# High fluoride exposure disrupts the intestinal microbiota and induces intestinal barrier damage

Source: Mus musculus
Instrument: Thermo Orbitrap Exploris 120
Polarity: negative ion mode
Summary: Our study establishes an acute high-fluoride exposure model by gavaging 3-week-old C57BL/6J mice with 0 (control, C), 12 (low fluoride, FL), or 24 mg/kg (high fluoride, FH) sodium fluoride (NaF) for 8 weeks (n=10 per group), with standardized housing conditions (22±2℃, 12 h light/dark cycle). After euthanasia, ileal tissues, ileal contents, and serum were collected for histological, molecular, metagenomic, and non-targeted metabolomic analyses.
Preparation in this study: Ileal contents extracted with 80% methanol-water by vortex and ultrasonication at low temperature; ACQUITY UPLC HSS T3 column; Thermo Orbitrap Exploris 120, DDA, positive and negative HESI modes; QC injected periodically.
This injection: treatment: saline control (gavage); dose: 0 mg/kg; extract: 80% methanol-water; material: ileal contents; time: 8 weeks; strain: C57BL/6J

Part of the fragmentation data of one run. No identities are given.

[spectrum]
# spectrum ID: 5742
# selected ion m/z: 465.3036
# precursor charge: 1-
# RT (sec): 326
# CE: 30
           m/z  intensità (%)
       465.303            100
        96.960              7

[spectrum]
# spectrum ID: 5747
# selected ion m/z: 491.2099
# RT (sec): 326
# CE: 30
           m/z  intensità (%)
       491.208            100
       116.928              5
       473.199              4
       100.933              3
       447.221              1

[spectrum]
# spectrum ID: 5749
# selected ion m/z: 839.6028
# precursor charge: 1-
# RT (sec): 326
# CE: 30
           m/z  intensità (%)
       447.310            100
       448.314              5
       403.321              3
       391.284              2

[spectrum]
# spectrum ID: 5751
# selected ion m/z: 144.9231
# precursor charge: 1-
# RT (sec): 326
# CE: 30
           m/z  intensità (%)
       100.933            100
       101.934              2

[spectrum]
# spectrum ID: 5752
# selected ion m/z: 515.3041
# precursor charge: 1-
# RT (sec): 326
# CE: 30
           m/z  intensità (%)
       515.303            100
       469.295              1

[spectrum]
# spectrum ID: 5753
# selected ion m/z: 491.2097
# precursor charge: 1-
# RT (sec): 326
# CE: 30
           m/z  intensità (%)
       491.210            100
       474.202             66
       116.928             59
       447.308             40
       100.933             39
       117.929             21
       101.934             15
       448.224             12
       433.262              7
       430.213              7
       448.351              6
       456.201              6
       434.260              5
        73.029              5
       473.198              5
       456.128              4
       475.200              4
       429.333              4
       297.120              4
       474.327              3
       403.322              3
       446.298              2

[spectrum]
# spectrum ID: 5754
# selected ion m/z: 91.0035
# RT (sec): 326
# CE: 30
           m/z  intensità (%)
        44.998            100

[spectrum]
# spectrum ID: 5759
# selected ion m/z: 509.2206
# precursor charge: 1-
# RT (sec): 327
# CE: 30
           m/z  intensità (%)
       281.248            100
       116.928             41
        96.960             18
       152.996             17
       140.012             14
       474.205              9
       227.202              7
       463.341              7
       227.033              5
       100.934              4
        78.958              3
       196.895              3
        80.965              3
       282.250              3
       178.883              3
       281.207              3

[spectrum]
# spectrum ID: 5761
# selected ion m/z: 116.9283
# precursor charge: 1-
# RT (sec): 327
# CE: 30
           m/z  intensità (%)
       116.928            100
        99.926              1

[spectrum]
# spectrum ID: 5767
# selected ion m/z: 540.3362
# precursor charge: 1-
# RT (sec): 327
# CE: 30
           m/z  intensità (%)
       540.335            100
       494.213              6
        60.038              4
       495.206              3
       102.934              1
       448.204              1
       449.200              1
       152.996              1
       446.193              1
       447.190              1
       255.231              1

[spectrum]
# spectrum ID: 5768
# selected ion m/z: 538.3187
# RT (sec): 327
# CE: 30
           m/z  intensità (%)
       538.320            100
       152.996             22
       493.210              9
       451.282              8
        78.959              3
       492.213              2
       253.216              2
       447.205              2
       464.217              2
       446.208              2
       102.933              2
       445.189              1
       437.266              1
       164.072              1
       171.006              1
       449.220              1
       310.282              1
       409.275              1
       502.163              1
       478.293              1
       448.221              1
       502.353              1

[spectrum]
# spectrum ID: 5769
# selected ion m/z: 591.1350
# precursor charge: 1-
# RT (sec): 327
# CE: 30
           m/z  intensità (%)
       200.858            100
       201.859              5
       591.134              3
       184.863              3
       573.121              2

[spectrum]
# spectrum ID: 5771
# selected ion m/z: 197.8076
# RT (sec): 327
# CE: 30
           m/z  intensità (%)
       197.808            100
       162.839             64
       160.842             23

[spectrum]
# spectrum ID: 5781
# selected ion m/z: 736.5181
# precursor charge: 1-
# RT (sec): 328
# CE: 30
           m/z  intensità (%)
       736.515            100
       736.859              1
       736.166              1
       736.790              1

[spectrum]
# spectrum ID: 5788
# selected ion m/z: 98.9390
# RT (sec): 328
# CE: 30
           m/z  intensità (%)
        98.939            100
        55.019              1

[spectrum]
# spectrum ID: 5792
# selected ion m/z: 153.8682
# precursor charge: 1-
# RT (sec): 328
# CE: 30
           m/z  intensità (%)
       153.868            100

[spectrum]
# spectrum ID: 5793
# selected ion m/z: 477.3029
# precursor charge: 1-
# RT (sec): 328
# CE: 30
           m/z  intensità (%)
       477.300            100
        96.960              9
       280.235              8
        53.035              4
       279.233              3
       431.312              2
       196.036              1
       152.996              1
       415.323              1
       249.183              1
       397.308              1
        59.014              1
       281.247              1
        53.040              1
        78.959              1
       459.306              1
        80.965              1
       113.076              1

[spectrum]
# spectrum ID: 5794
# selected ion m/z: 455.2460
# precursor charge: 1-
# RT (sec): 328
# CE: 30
           m/z  intensità (%)
       455.247            100
       409.285              6
       227.202              4
       408.283              4
        96.960              1
       100.933              1
       120.960              1
       407.279              1
        80.965              1

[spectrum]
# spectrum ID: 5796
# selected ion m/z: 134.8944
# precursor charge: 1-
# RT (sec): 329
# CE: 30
           m/z  intensità (%)
       134.894            100
       134.868              2
       134.922              1

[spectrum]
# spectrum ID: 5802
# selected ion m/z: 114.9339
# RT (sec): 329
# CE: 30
           m/z  intensità (%)
       114.934            100
        97.931              2
        99.926              1

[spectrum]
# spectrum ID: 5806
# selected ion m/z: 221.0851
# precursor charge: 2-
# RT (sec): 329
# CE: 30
           m/z  intensità (%)
       221.085            100
        96.960             34
       345.210             23
       346.213              4
       176.859              2
        71.050              1

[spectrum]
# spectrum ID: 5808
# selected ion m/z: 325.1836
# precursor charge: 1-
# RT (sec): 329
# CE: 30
           m/z  intensità (%)
       325.184            100

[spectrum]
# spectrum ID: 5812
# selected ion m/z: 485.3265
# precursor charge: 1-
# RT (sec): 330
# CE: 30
           m/z  intensità (%)
       485.330            100
        53.926              4
       441.299              1
       100.934              1
       289.123              1
       255.232              1
       175.040              1
        53.923              1
        79.957              1
       152.996              1
       423.289              1
       153.997              1
        64.030              1
       338.128              1
       209.192              1

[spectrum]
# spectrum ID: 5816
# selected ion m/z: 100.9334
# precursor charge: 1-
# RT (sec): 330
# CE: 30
           m/z  intensità (%)
       100.933            100
        99.926              1

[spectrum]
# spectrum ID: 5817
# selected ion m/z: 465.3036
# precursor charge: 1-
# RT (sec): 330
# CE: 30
           m/z  intensità (%)
       465.303            100
        96.960              8

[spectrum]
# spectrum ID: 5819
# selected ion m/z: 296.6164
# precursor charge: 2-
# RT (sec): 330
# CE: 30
           m/z  intensità (%)
       296.616            100
        96.960              4
       253.132              3
       134.895              3
       496.273              3
       497.279              1
       235.851              1
       196.860              1
       483.171              1
        85.130              1
       111.786              1
        91.666              1
       104.713              1

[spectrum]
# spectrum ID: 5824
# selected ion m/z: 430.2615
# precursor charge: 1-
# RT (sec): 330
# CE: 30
           m/z  intensità (%)
       392.288            100
        79.957             12
       391.286             11
       430.257             11

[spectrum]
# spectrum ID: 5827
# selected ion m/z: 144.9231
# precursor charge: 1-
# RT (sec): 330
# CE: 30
           m/z  intensità (%)
       100.933            100
       101.934              4

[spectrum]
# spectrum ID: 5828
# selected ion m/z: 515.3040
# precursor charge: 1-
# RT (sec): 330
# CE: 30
           m/z  intensità (%)
       515.303            100
       116.928              8
       435.194              2
       100.933              2
       393.184              1
       431.164              1
       417.184              1
       180.971              1

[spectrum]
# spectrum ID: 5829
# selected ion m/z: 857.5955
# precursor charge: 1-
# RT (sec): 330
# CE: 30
           m/z  intensità (%)
       465.303            100
       466.307              6
       391.285              3
       279.232              2

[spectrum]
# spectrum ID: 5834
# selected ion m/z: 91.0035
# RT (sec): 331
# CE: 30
           m/z  intensità (%)
        44.998            100

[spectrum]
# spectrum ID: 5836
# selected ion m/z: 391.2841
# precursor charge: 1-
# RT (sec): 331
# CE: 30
           m/z  intensità (%)
       391.284            100
       347.294              1

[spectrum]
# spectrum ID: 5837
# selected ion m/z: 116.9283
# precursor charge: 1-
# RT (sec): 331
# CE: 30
           m/z  intensità (%)
       116.928            100
        99.926              1

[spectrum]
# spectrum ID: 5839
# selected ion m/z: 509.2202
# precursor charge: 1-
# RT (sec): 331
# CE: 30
           m/z  intensità (%)
       116.928            100
       281.248             52
       474.207             49
        96.960             29
       140.012              7
       152.996              6
       473.196              3
       117.928              3
       227.201              3
       227.031              3
        78.959              3
       438.182              3
        99.926              3
        80.965              2
       463.346              2
       474.292              2
       456.198              2
       282.254              2

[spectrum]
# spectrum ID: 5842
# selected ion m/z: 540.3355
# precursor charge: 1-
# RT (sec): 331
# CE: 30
           m/z  intensità (%)
       540.335            100
        60.038              4
       448.206              2
       449.201              1
       432.224              1
       494.214              1
       495.206              1
       152.996              1
       255.231              1

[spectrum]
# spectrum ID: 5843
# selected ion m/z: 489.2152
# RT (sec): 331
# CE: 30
           m/z  intensità (%)
       471.195            100
       116.928             14
        98.939             14
       114.934             13
       100.934             10
       472.192              8
       427.204              5
        96.970              3
       453.187              3
       445.212              3
       445.329              3
       283.111              3

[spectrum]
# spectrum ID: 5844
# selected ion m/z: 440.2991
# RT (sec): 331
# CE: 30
           m/z  intensità (%)
       394.293            100
       393.291             43
       392.287             27
       360.227             18
       143.901              8
       314.236              4
       391.287              3
       312.238              3
       280.264              3
       358.241              2

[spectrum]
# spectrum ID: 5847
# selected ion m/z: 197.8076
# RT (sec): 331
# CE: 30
           m/z  intensità (%)
       197.808            100
       162.839             64
       160.842             25

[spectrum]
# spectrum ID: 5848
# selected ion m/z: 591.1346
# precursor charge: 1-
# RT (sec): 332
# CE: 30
           m/z  intensità (%)
       200.858            100
       201.859              4

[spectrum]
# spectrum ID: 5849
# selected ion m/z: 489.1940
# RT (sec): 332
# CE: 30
           m/z  intensità (%)
       471.193            100
       116.928             14
        98.939             14
       114.934             11
       100.933             10
       472.191              5
       427.198              4
       453.181              3
       445.209              3
        96.970              2
       445.332              2
       283.110              2

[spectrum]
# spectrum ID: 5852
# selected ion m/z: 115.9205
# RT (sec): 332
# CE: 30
           m/z  intensità (%)
       115.920            100
        99.926              8

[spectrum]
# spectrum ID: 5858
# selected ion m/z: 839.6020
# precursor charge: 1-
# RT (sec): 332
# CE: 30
           m/z  intensità (%)
       403.321            100
       391.284             69
       447.310             30
       385.310             15
       404.325              6
       392.289              4
       446.205              2
       448.313              2
       447.216              2

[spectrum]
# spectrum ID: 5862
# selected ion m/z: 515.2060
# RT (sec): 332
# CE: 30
           m/z  intensità (%)
       116.928            100
       100.933             19
       393.184             18
       435.195             18
       417.185             11
       431.164             10
       375.173              7
       180.971              6
       222.981              6
       224.959              4
       225.944              4
       142.944              4

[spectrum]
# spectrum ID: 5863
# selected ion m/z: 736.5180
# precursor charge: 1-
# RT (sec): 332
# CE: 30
           m/z  intensità (%)
       736.517            100
        81.837              4

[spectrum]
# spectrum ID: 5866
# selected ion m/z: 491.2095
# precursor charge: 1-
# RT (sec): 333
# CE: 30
           m/z  intensità (%)
       475.202            100
       297.119             13
       474.202             13
       100.933             12
       431.219             11
       116.928             10
        96.960              9
       152.996              8
       101.934              8
       447.205              7
       102.931              6
       435.255              6
       117.928              6
       279.233              4
       118.925              4
       449.221              4
       403.320              3
       447.306              3
       473.199              3
       476.203              3
        80.965              2
       434.262              2

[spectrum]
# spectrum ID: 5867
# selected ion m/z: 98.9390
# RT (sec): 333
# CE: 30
           m/z  intensità (%)
        98.939            100
        55.019              1

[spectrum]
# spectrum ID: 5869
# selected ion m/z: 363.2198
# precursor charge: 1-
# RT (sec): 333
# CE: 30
           m/z  intensità (%)
       363.220            100
        96.960             13
       202.929              2

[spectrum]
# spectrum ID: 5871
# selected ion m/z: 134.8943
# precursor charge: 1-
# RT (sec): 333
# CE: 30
           m/z  intensità (%)
       134.894            100
       134.866              2
       134.922              1

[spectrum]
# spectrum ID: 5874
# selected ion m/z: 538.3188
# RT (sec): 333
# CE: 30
           m/z  intensità (%)
       538.319            100
       152.995             30
       451.282             14
       447.204              8
       431.221              6
        78.959              5
       493.209              5
       403.215              2
       492.211              2
       437.265              1
       171.006              1
       253.216              1
       446.204              1
       310.283              1
       448.218              1
       309.278              1
        96.960              1

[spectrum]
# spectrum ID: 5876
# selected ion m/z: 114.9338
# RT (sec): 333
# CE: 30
           m/z  intensità (%)
       114.934            100
        97.931              1
        99.925              1

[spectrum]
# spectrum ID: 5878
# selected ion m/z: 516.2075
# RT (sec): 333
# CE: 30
           m/z  intensità (%)
       116.928            100
       117.928             37
       436.196             20
       100.933             20
       394.187             18
       432.166             11
       418.186             10
       393.184              7
       376.178              6
       101.933              5
        96.960              5
       180.971              5
       435.197              5
       375.176              5
       157.062              4
       480.175              4
       222.982              4
       142.944              3
       224.961              3
       408.205              3
       424.197              3

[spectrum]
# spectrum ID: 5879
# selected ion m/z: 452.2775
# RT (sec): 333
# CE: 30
           m/z  intensità (%)
       255.232            100
       407.279              6
       214.048              2
       256.235              2

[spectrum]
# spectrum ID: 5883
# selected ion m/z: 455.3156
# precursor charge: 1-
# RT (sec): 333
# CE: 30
           m/z  intensità (%)
       455.315            100
       411.326              1

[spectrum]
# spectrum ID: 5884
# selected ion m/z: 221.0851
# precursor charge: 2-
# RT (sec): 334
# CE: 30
           m/z  intensità (%)
       221.085            100
        96.960             37
       345.209             26
       346.213              5
       176.859              2
        71.050              1
       345.154              1

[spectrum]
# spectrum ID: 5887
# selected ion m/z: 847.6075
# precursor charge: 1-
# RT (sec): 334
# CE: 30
           m/z  intensità (%)
       455.315            100
       456.319              6
       391.284              2

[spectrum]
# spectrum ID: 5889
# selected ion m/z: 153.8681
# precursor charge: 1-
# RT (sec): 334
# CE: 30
           m/z  intensità (%)
       153.868            100

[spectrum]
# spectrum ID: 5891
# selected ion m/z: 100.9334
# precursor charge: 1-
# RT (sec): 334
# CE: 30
           m/z  intensità (%)
       100.933            100
        99.926              1

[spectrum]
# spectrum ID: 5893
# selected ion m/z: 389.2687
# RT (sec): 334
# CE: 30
           m/z  intensità (%)
       389.268            100
       345.277              1

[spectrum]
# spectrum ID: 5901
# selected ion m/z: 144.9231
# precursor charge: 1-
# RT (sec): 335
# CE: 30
           m/z  intensità (%)
       100.933            100

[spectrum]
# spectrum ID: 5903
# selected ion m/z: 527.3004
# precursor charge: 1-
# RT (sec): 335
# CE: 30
           m/z  intensità (%)
       527.300            100
       509.291              5
       137.024              2
       483.274              1
       152.996              1

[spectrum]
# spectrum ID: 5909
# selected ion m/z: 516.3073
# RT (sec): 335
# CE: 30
           m/z  intensità (%)
       516.307            100
       116.928              7
       117.928              3
       100.934              1
       436.195              1
       394.185              1
       418.185              1
        96.960              1
       101.934              1
       432.166              1

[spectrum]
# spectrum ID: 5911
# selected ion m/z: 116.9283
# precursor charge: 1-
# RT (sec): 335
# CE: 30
           m/z  intensità (%)
       116.928            100
        99.926              2

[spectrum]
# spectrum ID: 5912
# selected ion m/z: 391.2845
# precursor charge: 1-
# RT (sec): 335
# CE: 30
           m/z  intensità (%)
       391.284            100
       255.232              2
